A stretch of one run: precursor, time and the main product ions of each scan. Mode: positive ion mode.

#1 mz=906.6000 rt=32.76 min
(283.1818 : 11)
(552.5258 : 8)
(606.6850 : 7)
(607.7683 : 10)
(621.6335 : 6)
(623.4877 : 6)
(632.7026 : 6)
(646.5494 : 100)
(650.4197 : 11)
(721.7202 : 7)
(759.6895 : 6)
(819.6120 : 6)
(821.5581 : 5)
(844.9245 : 8)
(846.6197 : 8)
(847.9435 : 5)
(862.6050 : 14)
(870.5794 : 15)
(876.6157 : 8)
(888.6431 : 40)
(889.6519 : 10)
(897.6194 : 7)

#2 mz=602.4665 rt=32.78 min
(263.2499 : 10)
(264.2209 : 7)
(265.2493 : 17)
(272.2162 : 6)
(313.2639 : 21)
(314.3688 : 24)
(319.2827 : 11)
(320.3041 : 6)
(341.4029 : 15)
(342.2688 : 14)
(345.2462 : 13)
(346.3456 : 6)
(476.4098 : 12)
(515.3995 : 7)
(529.4833 : 7)
(546.4345 : 30)
(567.5054 : 8)
(570.5197 : 100)
(583.6813 : 6)
(584.5213 : 39)
(585.4559 : 24)
(593.5851 : 15)

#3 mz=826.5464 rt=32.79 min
(95.0848 : 4)
(102.0542 : 8)
(119.0844 : 3)
(120.9651 : 5)
(124.0358 : 4)
(184.0718 : 100)
(185.0758 : 4)
(203.1766 : 4)
(222.0120 : 19)
(341.3019 : 31)
(605.5449 : 7)
(627.5291 : 16)
(643.4649 : 3)

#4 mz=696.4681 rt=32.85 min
(184.0719 : 10)
(250.2510 : 18)
(262.2508 : 100)
(280.2614 : 7)

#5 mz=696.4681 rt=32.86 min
(262.2823 : 5)
(504.4907 : 5)
(516.5005 : 100)
(518.5011 : 12)
(534.4935 : 41)
(640.4199 : 19)
(678.5081 : 5)
(679.4692 : 31)

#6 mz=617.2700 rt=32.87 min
(239.1630 : 11)
(240.1752 : 15)
(241.1643 : 16)
(341.2592 : 12)
(342.0963 : 8)
(342.9900 : 5)
(343.9601 : 4)
(561.4393 : 5)
(598.4603 : 4)
(599.5202 : 23)
(600.2287 : 100)

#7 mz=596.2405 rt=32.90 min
(221.1590 : 3)
(227.1663 : 7)
(239.1570 : 100)
(311.2683 : 7)
(339.9603 : 61)
(540.4718 : 11)
(577.7488 : 5)
(578.4475 : 11)
(579.3188 : 13)

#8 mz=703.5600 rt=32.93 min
(184.0069 : 100)
(184.9979 : 31)
(186.0107 : 12)
(685.5831 : 17)

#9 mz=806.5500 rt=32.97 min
(184.0175 : 100)
(185.0033 : 20)
(186.0200 : 6)
(605.6066 : 6)
(606.5803 : 10)
(607.5911 : 43)
(621.5737 : 9)
(665.5768 : 4)
(788.6567 : 15)

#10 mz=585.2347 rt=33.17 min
(417.2148 : 25)
(473.2773 : 100)
(529.3394 : 21)

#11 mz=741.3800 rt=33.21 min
(95.0850 : 12)
(103.1019 : 4)
(137.0004 : 6)
(155.0090 : 36)
(162.1252 : 4)
(184.0719 : 100)
(185.0761 : 14)
(194.7964 : 4)
(211.0353 : 18)
(261.3064 : 4)
(281.7354 : 4)
(319.8730 : 4)
(385.8612 : 4)
(522.9421 : 4)
(661.4219 : 4)

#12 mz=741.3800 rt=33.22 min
(184.0306 : 4)
(600.5204 : 22)
(678.3850 : 5)
(682.5671 : 4)
(723.4410 : 12)
(724.3496 : 100)

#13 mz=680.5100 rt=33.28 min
(124.9986 : 4)
(184.0719 : 100)
(185.0754 : 29)
(186.0763 : 15)
(494.2498 : 5)
(550.3116 : 7)

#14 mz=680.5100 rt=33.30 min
(184.0102 : 39)
(185.0049 : 12)
(186.0070 : 6)
(568.3574 : 8)
(606.3904 : 9)
(608.4224 : 6)
(623.4260 : 11)
(624.4078 : 94)
(662.4620 : 100)

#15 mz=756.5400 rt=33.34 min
(184.0015 : 100)
(184.9969 : 26)
(186.0040 : 11)
(255.1837 : 4)
(615.5284 : 6)
(738.5095 : 4)

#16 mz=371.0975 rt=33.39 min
(91.0567 : 14)
(266.9971 : 6)
(268.9762 : 9)
(281.0491 : 4)
(285.0071 : 100)
(299.0599 : 4)
(355.0664 : 44)

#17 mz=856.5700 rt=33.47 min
(183.9944 : 100)
(184.9825 : 19)
(185.9683 : 3)
(657.6633 : 13)
(671.6405 : 7)
(769.4875 : 5)
(838.6044 : 8)
(839.5688 : 3)

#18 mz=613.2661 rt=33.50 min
(239.2185 : 44)
(340.0025 : 16)
(596.1987 : 100)
(596.8735 : 3)

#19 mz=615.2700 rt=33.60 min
(239.1844 : 29)
(240.2290 : 7)
(241.2235 : 8)
(328.3608 : 3)
(340.0346 : 6)
(341.1760 : 10)
(341.9830 : 10)
(559.4595 : 3)
(596.3301 : 3)
(597.6344 : 20)
(598.2592 : 100)

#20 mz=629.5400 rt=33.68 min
(267.2147 : 6)
(271.1766 : 9)
(289.1982 : 6)
(327.2356 : 3)
(341.2758 : 100)
(342.2680 : 44)
(343.2810 : 23)
(345.2466 : 24)
(555.4727 : 4)
(573.4513 : 4)
(611.5397 : 5)

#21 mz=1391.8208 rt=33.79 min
(662.4526 : 79)
(678.5460 : 55)
(691.7354 : 45)
(704.5233 : 76)
(714.6740 : 67)
(718.5667 : 76)
(730.6779 : 60)
(732.6705 : 26)
(845.3651 : 53)
(887.8931 : 100)
(1317.8807 : 39)
(1373.7974 : 57)

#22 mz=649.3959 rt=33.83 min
(175.1104 : 4)
(184.0718 : 5)
(191.1415 : 8)
(307.1064 : 4)
(331.1065 : 6)
(363.1686 : 26)
(387.1684 : 50)
(419.2308 : 6)
(443.2301 : 5)
(481.2090 : 18)
(495.2614 : 13)
(536.2966 : 7)
(537.2711 : 100)
(551.3241 : 4)
(592.3582 : 9)
(593.3329 : 46)
(649.4000 : 7)

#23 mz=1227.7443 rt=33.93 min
(520.6218 : 12)
(538.5479 : 15)
(676.7193 : 11)
(731.5631 : 14)
(753.5825 : 15)
(844.6816 : 63)
(862.6500 : 30)
(873.5757 : 12)
(929.6312 : 21)
(930.5466 : 15)
(932.5475 : 11)
(985.3189 : 14)
(986.6068 : 56)
(1006.6718 : 48)
(1024.7584 : 59)
(1041.9480 : 13)
(1042.7546 : 32)
(1065.8091 : 12)
(1091.5261 : 10)
(1098.5646 : 41)
(1154.8624 : 13)
(1209.8038 : 100)

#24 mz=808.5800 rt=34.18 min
(183.9874 : 100)
(184.9980 : 9)
(482.3428 : 11)
(537.3860 : 7)
(621.4454 : 9)
(623.5168 : 4)
(649.4448 : 14)
(650.4342 : 25)
(666.4082 : 5)
(667.5181 : 7)
(790.5529 : 42)

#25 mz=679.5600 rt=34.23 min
(183.9934 : 100)
(184.9834 : 29)
(185.9917 : 8)
(567.2964 : 13)
(595.3805 : 26)
(605.3707 : 8)
(607.3915 : 6)
(623.3909 : 100)
(661.4568 : 84)
(662.4948 : 5)

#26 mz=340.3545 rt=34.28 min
(95.0839 : 1)
(97.0884 : 1)
(109.0970 : 1)
(111.0723 : 1)
(121.0684 : 1)
(123.0823 : 1)
(135.0919 : 1)
(149.0716 : 1)
(163.1003 : 1)
(247.2114 : 2)
(248.2093 : 1)
(265.2377 : 4)
(266.2176 : 2)
(283.2016 : 1)
(284.1656 : 2)
(304.2672 : 5)
(305.2997 : 1)
(321.2724 : 1)
(322.2948 : 10)
(323.3068 : 2)
(340.3566 : 100)

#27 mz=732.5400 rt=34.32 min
(184.0290 : 100)
(185.0221 : 25)
(185.9995 : 12)

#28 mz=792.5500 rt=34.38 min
(184.0089 : 20)
(605.5659 : 13)
(606.5709 : 17)
(607.5790 : 100)
(651.6467 : 4)
(774.6941 : 4)

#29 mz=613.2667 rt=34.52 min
(239.1754 : 41)
(327.2562 : 5)
(339.9740 : 16)
(557.3544 : 5)
(596.1638 : 100)

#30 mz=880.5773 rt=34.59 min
(184.0021 : 100)
(287.0592 : 4)
(538.6414 : 6)
(556.5447 : 81)
(570.3828 : 4)
(605.5745 : 5)
(607.7219 : 4)
(621.4949 : 9)
(681.6505 : 6)
(695.5772 : 6)
(697.5979 : 4)
(718.5864 : 9)
(793.5749 : 14)
(820.5766 : 7)
(821.5488 : 31)
(862.5803 : 19)
(863.6180 : 4)

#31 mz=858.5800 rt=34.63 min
(184.0211 : 100)
(185.0227 : 20)
(186.0563 : 5)
(283.0039 : 4)
(673.5468 : 12)
(771.6419 : 7)
(840.7610 : 4)

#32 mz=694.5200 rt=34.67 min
(184.0719 : 100)
(185.0755 : 27)
(186.0761 : 13)

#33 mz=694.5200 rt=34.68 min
(184.0196 : 100)
(185.0130 : 32)
(186.0122 : 14)
(336.1934 : 14)
(337.2934 : 14)
(359.3062 : 4)
(570.4567 : 5)
(638.4204 : 12)
(676.4855 : 8)

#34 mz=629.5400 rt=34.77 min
(163.0980 : 3)
(203.1433 : 3)
(267.2011 : 5)
(271.2093 : 10)
(289.2164 : 7)
(341.2919 : 100)
(342.2831 : 43)
(343.2860 : 24)
(345.2674 : 27)
(555.5237 : 4)
(573.4059 : 4)
(611.4619 : 6)

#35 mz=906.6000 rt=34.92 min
(184.0307 : 9)
(283.0251 : 8)
(286.9417 : 9)
(596.6186 : 7)
(601.3051 : 10)
(607.5394 : 10)
(613.6403 : 6)
(624.7885 : 12)
(628.6030 : 9)
(645.4559 : 12)
(646.5485 : 100)
(680.8746 : 7)
(721.7355 : 7)
(723.5729 : 15)
(778.1943 : 10)
(817.1537 : 9)
(846.5457 : 13)
(847.6206 : 64)
(870.7111 : 7)
(875.0447 : 8)
(888.5848 : 64)
(906.6108 : 54)

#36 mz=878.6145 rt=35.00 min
(184.0231 : 4)
(536.6262 : 20)
(554.4753 : 4)
(577.5759 : 9)
(578.4704 : 4)
(579.6482 : 7)
(605.5504 : 10)
(693.6552 : 4)
(695.5972 : 22)
(698.5529 : 3)
(819.5023 : 100)
(820.5683 : 10)
(860.6252 : 77)
(861.6910 : 5)

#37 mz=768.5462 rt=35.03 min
(183.9987 : 100)
(405.3897 : 3)
(625.5793 : 4)
(626.5713 : 5)
(627.5510 : 72)
(628.5721 : 6)
(645.6344 : 8)
(709.4746 : 15)
(750.5957 : 13)
(751.5741 : 4)

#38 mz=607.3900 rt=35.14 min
(95.0849 : 6)
(109.1003 : 4)
(439.1998 : 14)
(495.2616 : 100)
(551.3243 : 29)
(607.3870 : 3)

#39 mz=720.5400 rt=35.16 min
(184.0275 : 100)
(185.0206 : 24)
(186.0244 : 8)
(359.2383 : 6)
(362.2360 : 20)
(702.5477 : 10)

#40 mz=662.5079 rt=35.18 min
(184.0329 : 100)
(184.8799 : 4)
(450.2949 : 5)
(521.4860 : 7)
(550.4430 : 4)
(605.4210 : 26)
(606.4120 : 55)
(607.4024 : 17)

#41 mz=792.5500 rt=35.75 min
(184.0002 : 41)
(605.5555 : 13)
(606.5656 : 17)
(607.5443 : 100)
(608.1663 : 5)
(651.5232 : 20)
(774.5685 : 6)

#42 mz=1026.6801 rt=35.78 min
(390.1169 : 4)
(480.2523 : 5)
(520.6364 : 5)
(521.4160 : 4)
(522.6098 : 12)
(540.6641 : 31)
(568.5536 : 4)
(627.6478 : 5)
(642.5118 : 4)
(702.6553 : 7)
(805.6919 : 4)
(864.7495 : 15)
(865.7346 : 4)
(890.6420 : 6)
(932.9193 : 4)
(946.6201 : 4)
(953.6831 : 3)
(980.6520 : 3)
(998.9671 : 4)
(1006.7092 : 6)
(1008.7916 : 100)
(1009.6980 : 10)

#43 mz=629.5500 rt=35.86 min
(163.0892 : 3)
(267.2095 : 5)
(270.1909 : 3)
(271.2991 : 9)
(289.2191 : 6)
(327.2305 : 3)
(341.2794 : 100)
(342.2766 : 46)
(343.2793 : 24)
(345.2449 : 25)
(555.5278 : 4)
(573.4478 : 5)
(611.6720 : 5)
(612.4940 : 3)

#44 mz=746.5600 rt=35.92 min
(184.0232 : 100)
(185.0161 : 23)
(186.0536 : 9)
(359.2472 : 10)
(362.2554 : 5)
(386.2168 : 9)
(388.2617 : 40)
(605.5552 : 9)
(728.5029 : 11)

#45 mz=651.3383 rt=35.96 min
(184.0165 : 4)
(277.2473 : 8)
(295.2607 : 78)
(321.9992 : 35)
(341.2806 : 5)
(539.3046 : 4)
(595.3905 : 57)
(634.2679 : 100)

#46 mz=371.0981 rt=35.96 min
(91.0567 : 16)
(149.0436 : 4)
(266.9969 : 6)
(268.9763 : 10)
(281.0489 : 5)
(285.0074 : 100)
(299.0594 : 9)
(299.1617 : 4)
(314.1850 : 13)
(315.1886 : 6)
(355.0667 : 9)
(355.2238 : 3)

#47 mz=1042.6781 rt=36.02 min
(538.6209 : 22)
(556.5821 : 100)
(718.6204 : 25)
(879.8347 : 4)
(880.7229 : 42)
(1024.5192 : 4)

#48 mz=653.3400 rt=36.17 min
(277.2930 : 4)
(295.2461 : 46)
(296.2710 : 16)
(297.2436 : 18)
(322.0030 : 12)
(323.0032 : 7)
(323.9848 : 18)
(341.2852 : 6)
(369.2097 : 4)
(596.4987 : 8)
(597.4037 : 9)
(634.7544 : 5)
(636.1782 : 100)

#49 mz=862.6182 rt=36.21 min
(120.9646 : 11)
(184.0719 : 100)
(192.1938 : 6)
(207.9963 : 40)
(236.0278 : 31)
(264.2671 : 8)
(273.1064 : 7)
(347.3554 : 7)
(538.9606 : 7)
(564.3927 : 7)
(646.1358 : 6)
(677.5448 : 12)
(775.5179 : 21)

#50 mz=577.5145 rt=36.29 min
(93.0693 : 9)
(95.0849 : 100)
(97.1005 : 41)
(107.0847 : 9)
(109.1003 : 69)
(111.1159 : 18)
(121.1002 : 31)
(123.1159 : 32)
(135.1157 : 29)
(137.1313 : 15)
(149.1312 : 17)
(151.1469 : 8)
(163.1468 : 8)
(165.1626 : 8)
(219.1724 : 12)
(239.2352 : 13)
(247.2399 : 10)
(265.2504 : 21)
(298.3080 : 29)
(299.3110 : 14)
(465.2516 : 21)
(577.5106 : 90)

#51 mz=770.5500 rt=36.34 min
(184.0177 : 100)
(185.0164 : 17)
(186.0150 : 5)
(627.6544 : 3)
(628.6208 : 4)
(629.5743 : 33)
(646.5483 : 5)
(752.5529 : 5)

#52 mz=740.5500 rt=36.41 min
(184.0337 : 50)
(557.4933 : 4)
(597.5203 : 7)
(598.5299 : 10)
(599.5094 : 100)
(600.2971 : 4)
(681.4683 : 20)
(723.3786 : 8)

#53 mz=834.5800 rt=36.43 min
(183.9867 : 100)
(184.9774 : 22)
(186.0608 : 6)
(207.9042 : 3)
(563.3969 : 4)
(627.5206 : 4)
(647.4990 : 6)
(649.5375 : 34)
(676.5371 : 4)
(747.4973 : 27)
(816.5833 : 9)

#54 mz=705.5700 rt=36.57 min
(184.0399 : 100)
(185.0167 : 28)
(186.0182 : 11)
(687.6169 : 14)

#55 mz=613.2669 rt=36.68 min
(239.1763 : 45)
(327.2827 : 5)
(339.9881 : 16)
(501.3232 : 7)
(557.4102 : 75)
(595.5762 : 13)
(596.2648 : 100)

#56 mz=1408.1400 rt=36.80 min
(703.5846 : 59)
(704.5879 : 100)
(705.5825 : 51)
(718.5731 : 4)
(886.6826 : 26)
(887.6543 : 71)
(888.6932 : 54)

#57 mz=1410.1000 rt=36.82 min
(703.6129 : 52)
(704.5984 : 57)
(705.6022 : 7)
(706.5659 : 68)
(707.5601 : 66)
(718.6813 : 3)
(720.5724 : 7)
(721.5596 : 8)
(887.6793 : 4)
(888.8479 : 6)
(889.6505 : 81)
(890.6376 : 100)

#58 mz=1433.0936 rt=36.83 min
(703.6184 : 56)
(730.5426 : 71)
(744.6216 : 9)
(913.6226 : 100)

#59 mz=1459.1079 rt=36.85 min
(703.5950 : 51)
(717.6696 : 4)
(756.5864 : 77)
(770.5745 : 8)
(939.6376 : 100)

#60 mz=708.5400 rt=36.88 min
(184.0719 : 100)
(185.0754 : 27)
(186.0762 : 12)

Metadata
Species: Homo sapiens
Mass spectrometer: LTQ Orbitrap Velos
Preparation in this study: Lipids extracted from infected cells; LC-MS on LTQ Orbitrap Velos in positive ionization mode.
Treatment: mock infection
Time: 24 h post-infection
Material: cells
Strain: 2B4
Dose: MOI 5
Method: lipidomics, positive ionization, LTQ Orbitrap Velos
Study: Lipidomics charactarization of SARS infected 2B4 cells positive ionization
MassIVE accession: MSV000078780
